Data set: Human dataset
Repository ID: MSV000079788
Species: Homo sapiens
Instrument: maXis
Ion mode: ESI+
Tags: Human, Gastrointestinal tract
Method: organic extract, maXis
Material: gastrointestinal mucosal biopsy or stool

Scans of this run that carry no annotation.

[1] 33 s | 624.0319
| m/z | rel. int. |
|---|---|
| 289.9418 | 10 |
| 331.9523 | 22 |
| 351.9600 | 11 |
| 393.9701 | 25 |
| 413.9745 | 20 |
| 415.9706 | 18 |
| 455.9861 | 22 |
| 457.9796 | 10 |
| 475.9918 | 27 |
| 477.9877 | 46 |
| 540.0042 | 109 |
| 541.0057 | 17 |
| 558.0142 | 34 |
| 622.0287 | 999 |
| 624.0311 | 20 |

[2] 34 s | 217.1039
| m/z | rel. int. |
|---|---|
| 73.0537 | 98 |
| 95.9344 | 98 |
| 100.9695 | 103 |
| 109.9681 | 102 |
| 113.9655 | 141 |
| 129.0115 | 103 |
| 131.9702 | 107 |
| 136.9278 | 100 |
| 141.0677 | 119 |
| 142.9069 | 112 |
| 154.9115 | 100 |
| 158.0920 | 102 |
| 162.0986 | 110 |
| 164.0812 | 110 |
| 164.9174 | 100 |
| 167.9691 | 132 |
| 176.9267 | 118 |
| 185.0844 | 103 |
| 193.0641 | 116 |
| 194.9408 | 100 |
| 209.8880 | 116 |
| 217.1036 | 999 |

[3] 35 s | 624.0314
| m/z | rel. int. |
|---|---|
| 331.9531 | 15 |
| 351.9590 | 14 |
| 393.9690 | 30 |
| 413.9759 | 17 |
| 415.9718 | 17 |
| 455.9851 | 24 |
| 475.9919 | 24 |
| 477.9876 | 46 |
| 540.0040 | 110 |
| 541.0071 | 19 |
| 558.0142 | 43 |
| 622.0284 | 999 |
| 624.0312 | 19 |

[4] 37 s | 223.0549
| m/z | rel. int. |
|---|---|
| 89.0401 | 88 |
| 95.9753 | 82 |
| 97.9712 | 111 |
| 107.0598 | 193 |
| 107.9802 | 99 |
| 108.0676 | 546 |
| 120.0816 | 138 |
| 128.0447 | 77 |
| 130.0681 | 90 |
| 134.0702 | 117 |
| 141.9608 | 79 |
| 146.0632 | 76 |
| 159.0482 | 78 |
| 159.0761 | 117 |
| 169.0637 | 118 |
| 169.0917 | 76 |
| 170.0650 | 219 |
| 185.0820 | 999 |
| 186.0879 | 764 |
| 187.0913 | 182 |
| 221.0573 | 135 |
| 223.0545 | 135 |

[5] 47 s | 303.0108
| m/z | rel. int. |
|---|---|
| 107.0593 | 78 |
| 108.0669 | 297 |
| 109.0689 | 58 |
| 118.0536 | 35 |
| 141.0664 | 39 |
| 145.0144 | 35 |
| 158.0704 | 42 |
| 159.0770 | 43 |
| 169.0624 | 72 |
| 170.0693 | 45 |
| 184.0717 | 66 |
| 185.0811 | 539 |
| 186.0039 | 53 |
| 186.0891 | 999 |
| 187.0915 | 237 |
| 204.0303 | 166 |
| 219.0415 | 97 |
| 220.0438 | 66 |
| 221.0564 | 580 |
| 222.0575 | 184 |
| 223.0550 | 230 |
| 224.0610 | 40 |

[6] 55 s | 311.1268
| m/z | rel. int. |
|---|---|
| 114.0904 | 118 |
| 115.0962 | 110 |
| 138.1331 | 109 |
| 139.0499 | 93 |
| 141.0476 | 94 |
| 142.0693 | 96 |
| 150.0510 | 168 |
| 152.0369 | 291 |
| 159.0598 | 89 |
| 161.0929 | 90 |
| 170.0481 | 226 |
| 186.0232 | 102 |
| 188.0577 | 368 |
| 198.0435 | 999 |
| 198.0967 | 151 |
| 199.0413 | 224 |
| 203.8954 | 89 |
| 206.0657 | 87 |
| 216.0540 | 567 |
| 217.0574 | 106 |
| 234.0631 | 275 |
| 299.1030 | 191 |

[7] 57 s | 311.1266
| m/z | rel. int. |
|---|---|
| 114.0901 | 156 |
| 139.0489 | 123 |
| 150.0151 | 80 |
| 150.0553 | 297 |
| 152.0359 | 395 |
| 159.0621 | 228 |
| 168.0140 | 87 |
| 170.0467 | 383 |
| 185.0300 | 87 |
| 188.0589 | 183 |
| 195.0052 | 89 |
| 198.0420 | 999 |
| 198.0895 | 169 |
| 199.0489 | 140 |
| 204.0278 | 82 |
| 206.0697 | 86 |
| 214.0177 | 75 |
| 216.0537 | 759 |
| 234.0634 | 187 |
| 235.0626 | 75 |
| 281.0916 | 124 |
| 299.1041 | 306 |

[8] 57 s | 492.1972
| m/z | rel. int. |
|---|---|
| 152.0363 | 115 |
| 170.0461 | 111 |
| 172.0432 | 986 |
| 173.0480 | 123 |
| 188.0586 | 77 |
| 190.0540 | 871 |
| 191.0594 | 59 |
| 208.0661 | 328 |
| 265.1217 | 309 |
| 266.0302 | 352 |
| 282.0588 | 77 |
| 283.1320 | 450 |
| 284.0399 | 547 |
| 284.1321 | 109 |
| 285.1272 | 999 |
| 286.1297 | 69 |
| 301.1414 | 161 |
| 302.0511 | 439 |
| 303.1375 | 519 |
| 304.1418 | 102 |
| 379.1130 | 455 |
| 397.1230 | 174 |

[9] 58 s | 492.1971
| m/z | rel. int. |
|---|---|
| 152.0386 | 107 |
| 170.0464 | 154 |
| 172.0437 | 999 |
| 173.0455 | 70 |
| 190.0537 | 750 |
| 191.0558 | 120 |
| 208.0649 | 437 |
| 265.1209 | 343 |
| 266.0299 | 362 |
| 266.1224 | 60 |
| 283.1311 | 485 |
| 284.0406 | 374 |
| 284.1328 | 67 |
| 285.1270 | 631 |
| 301.1413 | 162 |
| 302.0497 | 343 |
| 303.1380 | 455 |
| 304.1414 | 81 |
| 379.1127 | 449 |
| 380.1191 | 100 |
| 381.1169 | 58 |
| 397.1252 | 285 |

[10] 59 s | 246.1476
| m/z | rel. int. |
|---|---|
| 71.0241 | 37 |
| 96.0813 | 108 |
| 114.0897 | 78 |
| 132.0993 | 54 |
| 133.0627 | 175 |
| 136.0728 | 969 |
| 142.0697 | 309 |
| 150.0195 | 38 |
| 151.0743 | 999 |
| 152.0363 | 331 |
| 153.0405 | 51 |
| 160.0791 | 241 |
| 170.0486 | 386 |
| 170.0735 | 64 |
| 171.0518 | 116 |
| 171.0853 | 40 |
| 172.0530 | 53 |
| 172.9860 | 45 |
| 188.0589 | 213 |
| 189.0607 | 44 |
| 199.1113 | 71 |
| 206.0683 | 64 |

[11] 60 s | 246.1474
| m/z | rel. int. |
|---|---|
| 86.8980 | 49 |
| 96.0776 | 105 |
| 105.0691 | 72 |
| 114.0430 | 51 |
| 114.0901 | 187 |
| 130.1044 | 50 |
| 132.1012 | 63 |
| 133.0640 | 155 |
| 136.0721 | 999 |
| 141.9963 | 50 |
| 142.0699 | 328 |
| 150.9466 | 57 |
| 151.0737 | 862 |
| 152.0365 | 621 |
| 153.0407 | 70 |
| 160.0797 | 155 |
| 170.0476 | 652 |
| 171.0488 | 101 |
| 188.0587 | 243 |
| 189.0641 | 54 |
| 199.1149 | 110 |
| 206.0715 | 80 |

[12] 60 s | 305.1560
| m/z | rel. int. |
|---|---|
| 96.0786 | 94 |
| 107.0918 | 53 |
| 114.0923 | 104 |
| 133.0632 | 184 |
| 142.0682 | 273 |
| 150.0224 | 41 |
| 151.0741 | 883 |
| 151.8418 | 41 |
| 152.0379 | 160 |
| 153.0400 | 40 |
| 153.0704 | 83 |
| 160.0807 | 306 |
| 163.0825 | 42 |
| 170.0479 | 216 |
| 188.0562 | 144 |
| 189.0637 | 46 |
| 190.1120 | 69 |
| 192.1153 | 43 |
| 199.1140 | 218 |
| 265.1213 | 52 |
| 283.1295 | 94 |
| 305.1551 | 999 |

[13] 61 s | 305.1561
| m/z | rel. int. |
|---|---|
| 114.0900 | 139 |
| 133.0635 | 185 |
| 135.0594 | 35 |
| 142.0691 | 179 |
| 151.0744 | 607 |
| 152.0352 | 94 |
| 152.0821 | 38 |
| 153.0711 | 110 |
| 154.9536 | 33 |
| 160.0799 | 171 |
| 161.0804 | 31 |
| 170.0493 | 127 |
| 188.0623 | 50 |
| 190.0545 | 35 |
| 190.1067 | 65 |
| 199.1120 | 205 |
| 200.1124 | 73 |
| 208.0691 | 33 |
| 265.1208 | 40 |
| 283.1332 | 45 |
| 284.1292 | 39 |
| 305.1551 | 999 |

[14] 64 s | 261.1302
| m/z | rel. int. |
|---|---|
| 74.0169 | 111 |
| 93.8798 | 109 |
| 110.0850 | 114 |
| 113.9730 | 94 |
| 124.0479 | 99 |
| 136.0014 | 97 |
| 141.0500 | 206 |
| 148.0907 | 104 |
| 157.0193 | 94 |
| 159.0029 | 101 |
| 159.0603 | 116 |
| 170.0055 | 99 |
| 180.8808 | 95 |
| 185.0456 | 99 |
| 185.1078 | 132 |
| 190.9846 | 101 |
| 192.1142 | 127 |
| 198.0175 | 108 |
| 212.0362 | 109 |
| 216.0582 | 111 |
| 231.0170 | 99 |
| 261.1303 | 999 |

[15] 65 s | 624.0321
| m/z | rel. int. |
|---|---|
| 289.9427 | 13 |
| 331.9524 | 20 |
| 351.9576 | 12 |
| 393.9694 | 32 |
| 413.9750 | 21 |
| 415.9709 | 21 |
| 455.9847 | 30 |
| 475.9925 | 39 |
| 477.9869 | 41 |
| 540.0040 | 114 |
| 541.0062 | 19 |
| 558.0138 | 45 |
| 622.0284 | 999 |
| 624.0334 | 23 |

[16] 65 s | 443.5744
| m/z | rel. int. |
|---|---|
| 144.0045 | 241 |
| 170.0258 | 352 |
| 170.0486 | 354 |
| 171.0285 | 470 |
| 189.0423 | 348 |
| 214.0132 | 621 |
| 215.0286 | 839 |
| 216.0183 | 361 |
| 232.0272 | 286 |
| 233.0356 | 290 |
| 234.0320 | 346 |
| 251.0550 | 218 |
| 281.0943 | 438 |
| 282.0966 | 852 |
| 283.0943 | 728 |
| 285.0875 | 329 |
| 299.1046 | 418 |
| 300.1063 | 999 |
| 301.1022 | 263 |
| 305.1175 | 209 |
| 327.0980 | 301 |
| 328.1211 | 280 |

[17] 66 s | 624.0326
| m/z | rel. int. |
|---|---|
| 331.9520 | 16 |
| 351.9581 | 11 |
| 393.9695 | 28 |
| 413.9759 | 16 |
| 415.9709 | 15 |
| 455.9854 | 29 |
| 457.9832 | 12 |
| 475.9924 | 30 |
| 477.9878 | 42 |
| 540.0039 | 121 |
| 541.0065 | 17 |
| 558.0142 | 37 |
| 622.0286 | 999 |
| 624.0326 | 23 |

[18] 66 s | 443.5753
| m/z | rel. int. |
|---|---|
| 152.0374 | 277 |
| 170.0236 | 223 |
| 171.0267 | 160 |
| 172.0417 | 230 |
| 204.0277 | 160 |
| 214.0159 | 533 |
| 215.0288 | 422 |
| 233.0394 | 243 |
| 234.0263 | 165 |
| 251.0497 | 206 |
| 268.9404 | 170 |
| 281.0935 | 563 |
| 282.0933 | 507 |
| 283.0947 | 574 |
| 299.1022 | 397 |
| 300.1053 | 999 |
| 301.1071 | 565 |
| 305.1102 | 160 |
| 328.1055 | 192 |
| 333.1121 | 179 |
| 333.1603 | 170 |
| 367.0284 | 177 |

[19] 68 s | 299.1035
| m/z | rel. int. |
|---|---|
| 108.0733 | 128 |
| 114.0923 | 222 |
| 116.0343 | 118 |
| 133.0647 | 365 |
| 133.0847 | 158 |
| 133.9146 | 117 |
| 142.0703 | 455 |
| 151.0743 | 999 |
| 152.0345 | 310 |
| 154.9998 | 138 |
| 160.0771 | 245 |
| 170.0455 | 315 |
| 172.8971 | 122 |
| 188.0510 | 165 |
| 189.0637 | 117 |
| 198.0421 | 172 |
| 199.1127 | 207 |
| 213.0093 | 177 |
| 214.0150 | 125 |
| 214.9930 | 137 |
| 234.0633 | 125 |
| 283.1339 | 147 |

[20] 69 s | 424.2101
| m/z | rel. int. |
|---|---|
| 114.0901 | 10 |
| 152.0376 | 56 |
| 170.0487 | 88 |
| 188.0583 | 20 |
| 198.0426 | 999 |
| 199.0459 | 90 |
| 200.0455 | 22 |
| 216.0533 | 740 |
| 217.0575 | 49 |
| 234.0637 | 119 |
| 235.0685 | 16 |
| 265.1216 | 12 |
| 283.1312 | 14 |
| 311.1267 | 190 |
| 312.1309 | 27 |
| 313.1310 | 14 |
| 329.1375 | 56 |
| 330.1400 | 10 |

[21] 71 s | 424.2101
| m/z | rel. int. |
|---|---|
| 152.0379 | 52 |
| 170.0485 | 86 |
| 172.9415 | 20 |
| 188.0584 | 30 |
| 198.0424 | 999 |
| 199.0468 | 48 |
| 200.0460 | 30 |
| 202.0329 | 20 |
| 216.0531 | 965 |
| 217.0565 | 78 |
| 218.0527 | 26 |
| 219.0617 | 26 |
| 234.0642 | 188 |
| 235.0639 | 66 |
| 236.0685 | 20 |
| 265.1192 | 20 |
| 283.1325 | 33 |
| 298.0902 | 21 |
| 301.1425 | 30 |
| 311.1274 | 236 |
| 312.1283 | 42 |
| 329.1335 | 61 |

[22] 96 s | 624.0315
| m/z | rel. int. |
|---|---|
| 331.9534 | 14 |
| 351.9587 | 14 |
| 393.9690 | 29 |
| 413.9751 | 20 |
| 415.9704 | 21 |
| 455.9859 | 25 |
| 475.9918 | 31 |
| 477.9876 | 48 |
| 540.0037 | 115 |
| 541.0068 | 15 |
| 558.0143 | 41 |
| 622.0284 | 999 |
| 624.0315 | 19 |

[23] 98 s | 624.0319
| m/z | rel. int. |
|---|---|
| 289.9409 | 12 |
| 331.9520 | 17 |
| 351.9591 | 17 |
| 393.9695 | 25 |
| 413.9751 | 19 |
| 415.9710 | 17 |
| 455.9846 | 25 |
| 475.9908 | 31 |
| 477.9882 | 46 |
| 540.0041 | 129 |
| 541.0064 | 17 |
| 558.0149 | 37 |
| 622.0284 | 999 |
| 624.0318 | 24 |

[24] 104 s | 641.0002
| m/z | rel. int. |
|---|---|
| 168.0077 | 148 |
| 201.0357 | 138 |
| 248.9791 | 164 |
| 283.8854 | 151 |
| 314.1233 | 141 |
| 318.9826 | 143 |
| 393.9675 | 242 |
| 396.0870 | 174 |
| 397.7701 | 156 |
| 413.9739 | 154 |
| 414.9554 | 184 |
| 441.9432 | 169 |
| 455.9809 | 231 |
| 461.4388 | 148 |
| 488.1606 | 148 |
| 517.9953 | 159 |
| 539.9952 | 221 |
| 548.6086 | 138 |
| 562.0167 | 196 |
| 602.0203 | 999 |
| 633.4615 | 164 |
| 637.9902 | 143 |

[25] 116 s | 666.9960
| m/z | rel. int. |
|---|---|
| 121.0311 | 127 |
| 125.9904 | 121 |
| 207.7852 | 129 |
| 273.9893 | 125 |
| 291.0064 | 121 |
| 315.2694 | 119 |
| 407.9478 | 140 |
| 414.9669 | 119 |
| 457.9698 | 144 |
| 478.0010 | 117 |
| 487.6734 | 121 |
| 504.8988 | 152 |
| 540.0099 | 396 |
| 543.1379 | 127 |
| 558.0211 | 135 |
| 602.0189 | 328 |
| 622.0259 | 999 |
| 622.3443 | 123 |
| 623.0334 | 144 |
| 628.9671 | 119 |
| 630.0045 | 127 |
| 646.9963 | 150 |

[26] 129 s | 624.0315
| m/z | rel. int. |
|---|---|
| 289.9420 | 12 |
| 331.9526 | 16 |
| 393.9697 | 30 |
| 413.9742 | 21 |
| 415.9700 | 22 |
| 455.9843 | 24 |
| 475.9912 | 29 |
| 477.9875 | 47 |
| 540.0044 | 120 |
| 541.0071 | 21 |
| 558.0140 | 41 |
| 622.0289 | 999 |
| 624.0316 | 21 |

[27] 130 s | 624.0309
| m/z | rel. int. |
|---|---|
| 289.9414 | 14 |
| 331.9538 | 20 |
| 351.9594 | 13 |
| 393.9695 | 30 |
| 413.9763 | 23 |
| 415.9708 | 18 |
| 455.9849 | 27 |
| 475.9920 | 30 |
| 477.9881 | 49 |
| 540.0043 | 127 |
| 541.0071 | 14 |
| 558.0146 | 44 |
| 559.0169 | 10 |
| 622.0286 | 999 |
| 624.0323 | 21 |

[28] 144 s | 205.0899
| m/z | rel. int. |
|---|---|
| 98.9734 | 123 |
| 100.9893 | 312 |
| 101.9344 | 76 |
| 114.0875 | 103 |
| 115.9871 | 81 |
| 117.9693 | 82 |
| 118.9993 | 137 |
| 126.0444 | 85 |
| 127.0311 | 82 |
| 134.0379 | 72 |
| 139.0512 | 322 |
| 142.9979 | 146 |
| 145.0157 | 999 |
| 145.0490 | 73 |
| 161.0611 | 339 |
| 162.0652 | 83 |
| 163.0253 | 282 |
| 182.9826 | 80 |
| 183.0774 | 113 |
| 189.0412 | 419 |
| 189.0772 | 80 |
| 190.0451 | 73 |

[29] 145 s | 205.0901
| m/z | rel. int. |
|---|---|
| 97.9640 | 73 |
| 98.9739 | 149 |
| 100.9901 | 371 |
| 104.0252 | 71 |
| 124.9890 | 73 |
| 126.0418 | 95 |
| 130.0430 | 75 |
| 135.0478 | 75 |
| 139.0503 | 409 |
| 140.0506 | 69 |
| 145.0158 | 999 |
| 146.0236 | 171 |
| 149.0121 | 90 |
| 161.0126 | 146 |
| 161.0633 | 409 |
| 163.0264 | 303 |
| 163.0584 | 75 |
| 181.0388 | 135 |
| 183.0753 | 348 |
| 189.0425 | 529 |
| 190.0452 | 116 |
| 205.0920 | 140 |

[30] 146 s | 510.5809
| m/z | rel. int. |
|---|---|
| 110.0702 | 553 |
| 129.0650 | 190 |
| 136.0743 | 999 |
| 157.1303 | 197 |
| 164.1159 | 164 |
| 173.0917 | 243 |
| 175.1194 | 475 |
| 181.1058 | 169 |
| 185.1283 | 178 |
| 201.0872 | 200 |
| 209.1016 | 335 |
| 226.1168 | 145 |
| 228.1219 | 150 |
| 248.1109 | 157 |
| 266.1234 | 305 |
| 269.1236 | 236 |
| 304.1581 | 294 |
| 365.1909 | 164 |
| 400.2149 | 200 |
| 417.2449 | 306 |
| 488.2800 | 347 |
| 489.2818 | 153 |

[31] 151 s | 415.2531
| m/z | rel. int. |
|---|---|
| 89.0644 | 163 |
| 125.0012 | 105 |
| 129.1012 | 179 |
| 133.0407 | 115 |
| 133.0851 | 999 |
| 146.0703 | 112 |
| 146.9702 | 143 |
| 155.0797 | 127 |
| 169.0941 | 105 |
| 175.1126 | 104 |
| 176.0318 | 122 |
| 177.1094 | 312 |
| 181.0811 | 99 |
| 184.0700 | 153 |
| 190.0871 | 101 |
| 227.0548 | 108 |
| 229.1533 | 109 |
| 283.1055 | 132 |
| 301.1369 | 153 |
| 322.2142 | 114 |
| 341.1788 | 112 |
| 350.1646 | 124 |

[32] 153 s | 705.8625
| m/z | rel. int. |
|---|---|
| 120.0804 | 289 |
| 171.0735 | 124 |
| 175.1191 | 125 |
| 197.1232 | 103 |
| 199.1050 | 97 |
| 207.1114 | 999 |
| 208.1162 | 177 |
| 215.1362 | 114 |
| 224.0981 | 96 |
| 235.1063 | 410 |
| 242.1113 | 106 |
| 245.1277 | 94 |
| 260.1215 | 96 |
| 266.1517 | 102 |
| 304.1257 | 100 |
| 387.1645 | 130 |
| 405.1724 | 141 |
| 528.2822 | 83 |
| 545.3026 | 361 |
| 546.3049 | 125 |
| 646.3510 | 416 |
| 647.3480 | 178 |

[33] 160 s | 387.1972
| m/z | rel. int. |
|---|---|
| 95.0602 | 87 |
| 121.0835 | 93 |
| 123.0436 | 146 |
| 125.0198 | 105 |
| 138.0644 | 109 |
| 139.8720 | 89 |
| 146.9775 | 93 |
| 153.0861 | 89 |
| 157.0176 | 92 |
| 168.1108 | 87 |
| 183.0615 | 661 |
| 183.1109 | 140 |
| 184.0657 | 220 |
| 195.1013 | 218 |
| 197.1623 | 93 |
| 201.0865 | 89 |
| 249.0921 | 90 |
| 255.1196 | 999 |
| 256.1207 | 169 |
| 351.9620 | 115 |
| 353.3992 | 92 |
| 387.2005 | 406 |

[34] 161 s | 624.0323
| m/z | rel. int. |
|---|---|
| 289.9418 | 12 |
| 331.9536 | 19 |
| 351.9574 | 15 |
| 393.9702 | 30 |
| 413.9753 | 19 |
| 415.9718 | 17 |
| 455.9860 | 28 |
| 475.9922 | 33 |
| 477.9876 | 61 |
| 540.0044 | 112 |
| 541.0062 | 17 |
| 558.0146 | 41 |
| 622.0284 | 999 |
| 624.0311 | 27 |

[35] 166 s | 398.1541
| m/z | rel. int. |
|---|---|
| 108.0430 | 220 |
| 109.0454 | 31 |
| 109.0990 | 100 |
| 110.0696 | 45 |
| 115.9594 | 65 |
| 130.0129 | 45 |
| 140.1135 | 25 |
| 153.0213 | 27 |
| 155.1025 | 52 |
| 156.0095 | 999 |
| 157.0135 | 86 |
| 158.0052 | 78 |
| 171.0297 | 31 |
| 191.9599 | 30 |
| 250.0674 | 27 |
| 257.1348 | 204 |
| 258.1358 | 38 |
| 285.0183 | 300 |
| 286.0165 | 54 |
| 287.0152 | 119 |
| 316.9747 | 31 |
| 358.9882 | 27 |

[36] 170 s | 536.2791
| m/z | rel. int. |
|---|---|
| 104.0514 | 262 |
| 120.0801 | 954 |
| 121.0841 | 165 |
| 130.0856 | 191 |
| 147.1097 | 203 |
| 171.1119 | 195 |
| 181.0974 | 166 |
| 206.0982 | 629 |
| 207.1077 | 169 |
| 230.1496 | 240 |
| 233.1625 | 303 |
| 248.1609 | 389 |
| 251.1204 | 999 |
| 252.1230 | 186 |
| 261.1602 | 155 |
| 279.1156 | 247 |
| 330.1821 | 150 |
| 349.2057 | 178 |
| 359.1898 | 208 |
| 428.2473 | 186 |
| 446.2590 | 608 |
| 447.2617 | 171 |

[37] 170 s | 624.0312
| m/z | rel. int. |
|---|---|
| 331.9526 | 19 |
| 351.9579 | 12 |
| 393.9690 | 29 |
| 413.9746 | 19 |
| 415.9705 | 18 |
| 455.9847 | 26 |
| 475.9926 | 31 |
| 477.9869 | 52 |
| 540.0039 | 115 |
| 541.0059 | 18 |
| 558.0142 | 39 |
| 622.0286 | 999 |
| 624.0313 | 24 |

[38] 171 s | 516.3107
| m/z | rel. int. |
|---|---|
| 102.0673 | 570 |
| 113.0579 | 308 |
| 124.0800 | 261 |
| 133.0844 | 999 |
| 146.0899 | 213 |
| 146.9967 | 172 |
| 177.1107 | 700 |
| 184.0786 | 148 |
| 199.1298 | 150 |
| 211.0894 | 148 |
| 217.2400 | 189 |
| 223.1629 | 168 |
| 241.0575 | 152 |
| 245.0655 | 285 |
| 267.1589 | 180 |
| 299.1362 | 150 |
| 299.1869 | 162 |
| 327.2159 | 150 |
| 378.0439 | 150 |
| 382.2646 | 226 |
| 513.2671 | 162 |
| 513.7816 | 152 |

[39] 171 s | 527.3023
| m/z | rel. int. |
|---|---|
| 102.0679 | 246 |
| 129.1002 | 220 |
| 133.0843 | 999 |
| 141.1004 | 177 |
| 142.0905 | 352 |
| 144.0748 | 453 |
| 155.1002 | 331 |
| 157.1076 | 187 |
| 175.1032 | 265 |
| 177.1118 | 737 |
| 186.1218 | 187 |
| 217.1052 | 194 |
| 221.1429 | 288 |
| 227.0598 | 298 |
| 245.0615 | 215 |
| 245.1071 | 196 |
| 301.1197 | 182 |
| 337.1186 | 257 |
| 338.1263 | 317 |
| 356.0160 | 187 |
| 415.1619 | 246 |
| 478.5202 | 191 |

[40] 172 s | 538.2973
| m/z | rel. int. |
|---|---|
| 102.0673 | 278 |
| 120.0819 | 61 |
| 124.0792 | 159 |
| 131.0688 | 56 |
| 133.0852 | 700 |
| 134.0896 | 64 |
| 144.0757 | 90 |
| 146.0917 | 88 |
| 155.0991 | 120 |
| 166.0876 | 61 |
| 177.1100 | 275 |
| 207.1084 | 54 |
| 221.1392 | 59 |
| 240.1102 | 78 |
| 248.1573 | 54 |
| 251.1181 | 104 |
| 263.0518 | 56 |
| 279.1143 | 58 |
| 293.1292 | 74 |
| 535.2784 | 78 |
| 536.2836 | 64 |
| 538.2924 | 999 |

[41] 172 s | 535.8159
| m/z | rel. int. |
|---|---|
| 102.0663 | 735 |
| 120.0793 | 346 |
| 129.1010 | 245 |
| 131.0720 | 181 |
| 133.0843 | 999 |
| 139.0878 | 236 |
| 144.0730 | 464 |
| 155.0995 | 264 |
| 159.0993 | 181 |
| 162.1010 | 181 |
| 166.0913 | 292 |
| 167.0840 | 276 |
| 177.1106 | 813 |
| 183.1107 | 191 |
| 199.0901 | 212 |
| 206.0989 | 247 |
| 221.1352 | 417 |
| 251.1193 | 233 |
| 262.1192 | 200 |
| 267.1556 | 224 |
| 331.1855 | 189 |
| 437.1839 | 198 |

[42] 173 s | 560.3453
| m/z | rel. int. |
|---|---|
| 102.0678 | 461 |
| 111.0736 | 134 |
| 113.0583 | 100 |
| 115.0809 | 75 |
| 124.0817 | 354 |
| 129.1031 | 96 |
| 133.0862 | 999 |
| 144.0796 | 122 |
| 146.0945 | 88 |
| 155.0983 | 190 |
| 166.0895 | 148 |
| 175.0967 | 94 |
| 177.1130 | 603 |
| 196.0894 | 72 |
| 236.1516 | 73 |
| 261.1610 | 116 |
| 313.1707 | 70 |
| 321.1278 | 74 |
| 333.0684 | 70 |
| 535.2870 | 81 |
| 557.3083 | 88 |
| 557.8053 | 110 |

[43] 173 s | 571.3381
| m/z | rel. int. |
|---|---|
| 102.0685 | 222 |
| 111.0730 | 132 |
| 120.0820 | 136 |
| 129.1036 | 478 |
| 133.0874 | 999 |
| 134.0879 | 125 |
| 144.0777 | 953 |
| 147.1142 | 158 |
| 155.0977 | 157 |
| 166.0913 | 304 |
| 168.1098 | 119 |
| 177.1142 | 904 |
| 178.1208 | 130 |
| 188.1042 | 139 |
| 221.1411 | 305 |
| 227.1006 | 129 |
| 237.1131 | 108 |
| 242.1903 | 138 |
| 294.1833 | 123 |
| 347.1715 | 135 |
| 353.2254 | 130 |
| 507.2764 | 114 |

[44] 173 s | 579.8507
| m/z | rel. int. |
|---|---|
| 102.0676 | 335 |
| 117.0899 | 83 |
| 120.0797 | 71 |
| 124.0817 | 351 |
| 129.1013 | 86 |
| 131.0700 | 142 |
| 133.0865 | 999 |
| 134.0898 | 76 |
| 144.0787 | 198 |
| 146.0966 | 151 |
| 155.1004 | 102 |
| 166.0931 | 141 |
| 175.0973 | 50 |
| 177.1137 | 559 |
| 188.1060 | 74 |
| 196.0894 | 80 |
| 199.1222 | 78 |
| 221.1430 | 90 |
| 243.1192 | 77 |
| 277.0940 | 54 |
| 283.1831 | 50 |
| 339.1952 | 59 |

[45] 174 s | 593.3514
| m/z | rel. int. |
|---|---|
| 102.0688 | 315 |
| 120.0820 | 182 |
| 122.0639 | 87 |
| 129.1030 | 105 |
| 133.0871 | 999 |
| 144.0772 | 424 |
| 146.0939 | 82 |
| 155.0998 | 163 |
| 166.0919 | 225 |
| 168.1092 | 80 |
| 175.0956 | 77 |
| 177.1144 | 859 |
| 178.1198 | 129 |
| 221.1407 | 192 |
| 259.1181 | 102 |
| 265.1698 | 141 |
| 267.1891 | 92 |
| 283.1825 | 76 |
| 287.1481 | 97 |
| 309.1771 | 77 |
| 375.1990 | 75 |
| 479.2646 | 77 |

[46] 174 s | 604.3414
| m/z | rel. int. |
|---|---|
| 89.0589 | 26 |
| 102.0681 | 198 |
| 111.0741 | 28 |
| 124.0814 | 152 |
| 131.0727 | 38 |
| 133.0868 | 484 |
| 134.0905 | 46 |
| 144.0780 | 40 |
| 146.0941 | 59 |
| 155.1004 | 80 |
| 166.0936 | 45 |
| 168.1074 | 25 |
| 175.0972 | 26 |
| 177.1133 | 200 |
| 188.1046 | 25 |
| 199.1283 | 27 |
| 221.1393 | 69 |
| 261.1608 | 23 |
| 601.3326 | 47 |
| 601.8352 | 39 |
| 602.3348 | 37 |
| 604.3411 | 999 |

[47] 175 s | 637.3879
| m/z | rel. int. |
|---|---|
| 102.0692 | 218 |
| 124.0837 | 92 |
| 131.0731 | 69 |
| 133.0891 | 999 |
| 134.0923 | 134 |
| 144.0806 | 553 |
| 146.0970 | 146 |
| 153.0867 | 80 |
| 155.1022 | 116 |
| 166.0936 | 431 |
| 175.0993 | 89 |
| 177.1158 | 749 |
| 178.1180 | 78 |
| 188.1076 | 236 |
| 210.1178 | 73 |
| 221.1446 | 220 |
| 265.1716 | 68 |
| 349.1863 | 79 |
| 437.2451 | 70 |
| 602.0423 | 76 |
| 611.3424 | 71 |
| 613.3479 | 79 |

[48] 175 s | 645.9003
| m/z | rel. int. |
|---|---|
| 102.0687 | 148 |
| 117.0930 | 35 |
| 122.0658 | 38 |
| 124.0823 | 228 |
| 131.0729 | 105 |
| 133.0890 | 999 |
| 134.0930 | 96 |
| 144.0794 | 301 |
| 146.0974 | 108 |
| 155.1029 | 234 |
| 166.0942 | 127 |
| 168.1117 | 50 |
| 175.1012 | 67 |
| 177.1164 | 790 |
| 188.1087 | 79 |
| 199.1315 | 82 |
| 210.1246 | 84 |
| 218.1088 | 35 |
| 221.1432 | 127 |
| 255.1228 | 51 |
| 265.1689 | 42 |
| 479.2592 | 40 |

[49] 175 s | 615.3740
| m/z | rel. int. |
|---|---|
| 102.0698 | 319 |
| 120.0837 | 256 |
| 129.1051 | 410 |
| 133.0891 | 999 |
| 134.0917 | 304 |
| 135.0968 | 203 |
| 144.0789 | 488 |
| 177.1182 | 618 |
| 188.1100 | 236 |
| 189.1540 | 205 |
| 210.1224 | 338 |
| 221.1452 | 403 |
| 239.1397 | 222 |
| 255.1281 | 198 |
| 313.1822 | 208 |
| 319.1219 | 333 |
| 324.2397 | 222 |
| 334.0430 | 210 |
| 375.2084 | 220 |
| 399.2161 | 203 |
| 474.2567 | 208 |
| 567.3053 | 253 |

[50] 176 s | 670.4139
| m/z | rel. int. |
|---|---|
| 102.0691 | 293 |
| 111.0736 | 43 |
| 113.0611 | 37 |
| 117.0932 | 56 |
| 124.0820 | 250 |
| 131.0722 | 96 |
| 133.0876 | 999 |
| 134.0898 | 103 |
| 144.0791 | 144 |
| 146.0959 | 189 |
| 155.1017 | 148 |
| 166.0921 | 140 |
| 175.1021 | 82 |
| 177.1149 | 449 |
| 188.1051 | 67 |
| 199.1285 | 89 |
| 210.1207 | 44 |
| 221.1420 | 117 |
| 265.1689 | 38 |
| 667.3810 | 60 |
| 667.8808 | 65 |
| 668.3745 | 67 |

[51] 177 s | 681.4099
| m/z | rel. int. |
|---|---|
| 102.0701 | 98 |
| 122.0629 | 83 |
| 124.0843 | 112 |
| 129.1038 | 80 |
| 131.0713 | 95 |
| 133.0872 | 999 |
| 134.0917 | 125 |
| 139.0098 | 70 |
| 144.0784 | 351 |
| 146.0918 | 136 |
| 164.1025 | 78 |
| 166.0921 | 205 |
| 177.1155 | 866 |
| 188.1059 | 145 |
| 199.1300 | 88 |
| 210.1220 | 85 |
| 221.1405 | 189 |
| 265.1686 | 154 |
| 287.1527 | 68 |
| 331.1750 | 70 |
| 567.3113 | 68 |
| 678.3699 | 68 |

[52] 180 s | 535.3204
| m/z | rel. int. |
|---|---|
| 102.0673 | 344 |
| 111.0738 | 43 |
| 115.0737 | 39 |
| 117.0909 | 36 |
| 124.0807 | 373 |
| 131.0676 | 59 |
| 133.0862 | 999 |
| 134.0894 | 111 |
| 135.0966 | 50 |
| 138.0331 | 36 |
| 144.0771 | 154 |
| 146.0934 | 186 |
| 152.0594 | 51 |
| 155.0989 | 140 |
| 166.0908 | 95 |
| 174.0734 | 43 |
| 177.1123 | 537 |
| 188.1038 | 82 |
| 196.0866 | 57 |
| 199.0935 | 48 |
| 221.1394 | 142 |
| 525.2936 | 39 |

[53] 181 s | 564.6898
| m/z | rel. int. |
|---|---|
| 102.0698 | 419 |
| 111.0743 | 53 |
| 117.0940 | 47 |
| 124.0839 | 233 |
| 131.0731 | 70 |
| 133.0890 | 999 |
| 134.0926 | 83 |
| 137.0662 | 55 |
| 144.0802 | 189 |
| 146.0977 | 199 |
| 155.1039 | 122 |
| 166.0947 | 149 |
| 168.1115 | 39 |
| 177.1172 | 510 |
| 178.1204 | 48 |
| 188.1072 | 70 |
| 210.1216 | 55 |
| 221.1454 | 105 |
| 277.1039 | 66 |
| 331.1844 | 41 |
| 437.2543 | 36 |
| 481.2791 | 44 |

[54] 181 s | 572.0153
| m/z | rel. int. |
|---|---|
| 102.0696 | 250 |
| 124.0837 | 291 |
| 131.0715 | 91 |
| 133.0888 | 999 |
| 144.0805 | 425 |
| 146.0987 | 161 |
| 166.0952 | 300 |
| 175.1019 | 80 |
| 177.1171 | 467 |
| 188.1070 | 83 |
| 210.1199 | 129 |
| 221.1442 | 136 |
| 233.0744 | 69 |
| 265.1718 | 77 |
| 277.1030 | 67 |
| 349.1931 | 79 |
| 393.2198 | 86 |
| 419.2380 | 69 |
| 481.2803 | 69 |
| 569.3304 | 129 |
| 569.9950 | 157 |
| 570.3286 | 118 |

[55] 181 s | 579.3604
| m/z | rel. int. |
|---|---|
| 102.0694 | 410 |
| 111.0748 | 56 |
| 124.0839 | 353 |
| 131.0739 | 59 |
| 133.0893 | 999 |
| 134.0925 | 67 |
| 137.0671 | 70 |
| 144.0799 | 172 |
| 146.0979 | 172 |
| 155.1034 | 163 |
| 159.1054 | 39 |
| 160.0535 | 37 |
| 166.0937 | 84 |
| 168.1114 | 83 |
| 177.1171 | 640 |
| 178.1198 | 41 |
| 188.1087 | 53 |
| 196.0909 | 51 |
| 199.1039 | 41 |
| 210.1229 | 56 |
| 221.1450 | 93 |
| 375.2105 | 50 |

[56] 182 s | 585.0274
| m/z | rel. int. |
|---|---|
| 102.0700 | 279 |
| 113.0630 | 77 |
| 124.0840 | 233 |
| 133.0892 | 999 |
| 134.0932 | 87 |
| 144.0806 | 612 |
| 146.0982 | 133 |
| 155.1022 | 77 |
| 166.0937 | 252 |
| 175.0997 | 118 |
| 177.1177 | 669 |
| 188.1077 | 183 |
| 190.1262 | 108 |
| 210.1236 | 113 |
| 221.1445 | 239 |
| 243.1268 | 103 |
| 393.2220 | 96 |
| 435.2386 | 81 |
| 437.2505 | 151 |
| 463.2618 | 91 |
| 481.2780 | 119 |
| 525.2986 | 98 |

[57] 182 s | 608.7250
| m/z | rel. int. |
|---|---|
| 102.0716 | 388 |
| 111.0764 | 91 |
| 117.0949 | 69 |
| 124.0852 | 388 |
| 131.0715 | 122 |
| 133.0909 | 999 |
| 134.0952 | 135 |
| 144.0833 | 288 |
| 146.0993 | 209 |
| 155.1041 | 174 |
| 166.0970 | 195 |
| 168.1143 | 82 |
| 174.0782 | 122 |
| 175.1040 | 67 |
| 177.1185 | 723 |
| 178.1221 | 57 |
| 188.1104 | 114 |
| 210.1230 | 59 |
| 221.1478 | 115 |
| 265.1756 | 67 |
| 375.2150 | 59 |
| 449.7589 | 60 |

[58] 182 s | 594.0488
| m/z | rel. int. |
|---|---|
| 102.0711 | 529 |
| 113.0632 | 111 |
| 124.0846 | 263 |
| 131.0736 | 65 |
| 133.0908 | 999 |
| 134.0971 | 125 |
| 137.0684 | 84 |
| 144.0823 | 220 |
| 146.0986 | 307 |
| 155.1047 | 233 |
| 166.0954 | 180 |
| 174.0779 | 72 |
| 175.1021 | 71 |
| 177.1194 | 494 |
| 178.1213 | 96 |
| 184.0786 | 91 |
| 188.1111 | 80 |
| 196.1000 | 68 |
| 221.1493 | 108 |
| 233.0800 | 66 |
| 309.1799 | 72 |
| 437.2586 | 69 |

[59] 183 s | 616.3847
| m/z | rel. int. |
|---|---|
| 102.0715 | 391 |
| 115.0788 | 91 |
| 124.0845 | 330 |
| 131.0775 | 139 |
| 133.0916 | 999 |
| 144.0822 | 421 |
| 146.0998 | 428 |
| 166.0969 | 392 |
| 177.1203 | 568 |
| 188.1101 | 207 |
| 204.0798 | 86 |
| 221.1465 | 295 |
| 262.1384 | 88 |
| 309.2029 | 114 |
| 319.1274 | 147 |
| 347.1878 | 107 |
| 349.2012 | 100 |
| 525.3091 | 118 |
| 569.3409 | 131 |
| 614.0333 | 136 |
| 614.3616 | 153 |
| 614.6960 | 88 |

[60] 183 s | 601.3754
| m/z | rel. int. |
|---|---|
| 102.0711 | 254 |
| 122.0691 | 177 |
| 124.0867 | 412 |
| 133.0914 | 999 |
| 134.0972 | 215 |
| 144.0826 | 647 |
| 146.1001 | 275 |
| 157.0240 | 207 |
| 166.0969 | 506 |
| 168.1127 | 215 |
| 177.1200 | 626 |
| 184.0812 | 399 |
| 189.0533 | 198 |
| 287.1637 | 177 |
| 303.1344 | 181 |
| 304.1310 | 194 |
| 319.1304 | 182 |
| 349.1968 | 273 |
| 491.2321 | 166 |
| 569.3284 | 263 |
| 599.3472 | 393 |
| 599.6841 | 246 |

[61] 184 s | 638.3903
| m/z | rel. int. |
|---|---|
| 102.0671 | 671 |
| 124.0811 | 473 |
| 133.0868 | 819 |
| 137.0507 | 135 |
| 143.0715 | 206 |
| 144.0756 | 192 |
| 146.0949 | 359 |
| 155.1011 | 351 |
| 166.0899 | 269 |
| 168.1084 | 213 |
| 177.1145 | 999 |
| 178.1161 | 152 |
| 182.0571 | 186 |
| 190.1228 | 144 |
| 210.1154 | 204 |
| 337.1606 | 147 |
| 339.1830 | 165 |
| 364.8556 | 144 |
| 369.1935 | 133 |
| 435.2237 | 150 |
| 602.0311 | 286 |
| 603.0316 | 139 |

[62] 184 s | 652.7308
| m/z | rel. int. |
|---|---|
| 102.0685 | 388 |
| 117.0882 | 122 |
| 124.0821 | 191 |
| 131.0595 | 144 |
| 133.0871 | 999 |
| 144.0775 | 305 |
| 146.0958 | 258 |
| 155.0992 | 263 |
| 155.1414 | 104 |
| 166.0900 | 174 |
| 168.1098 | 128 |
| 175.0833 | 103 |
| 177.1140 | 579 |
| 188.1014 | 179 |
| 193.0862 | 127 |
| 199.1043 | 137 |
| 210.1214 | 113 |
| 223.0968 | 114 |
| 232.1393 | 173 |
| 265.1694 | 104 |
| 347.1661 | 127 |
| 352.2094 | 104 |

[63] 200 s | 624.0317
| m/z | rel. int. |
|---|---|
| 331.9522 | 15 |
| 351.9592 | 11 |
| 393.9693 | 36 |
| 413.9744 | 22 |
| 415.9711 | 17 |
| 455.9865 | 24 |
| 457.9832 | 10 |
| 475.9924 | 29 |
| 477.9877 | 54 |
| 540.0046 | 133 |
| 541.0074 | 12 |
| 558.0158 | 42 |
| 622.0284 | 999 |
| 624.0320 | 24 |
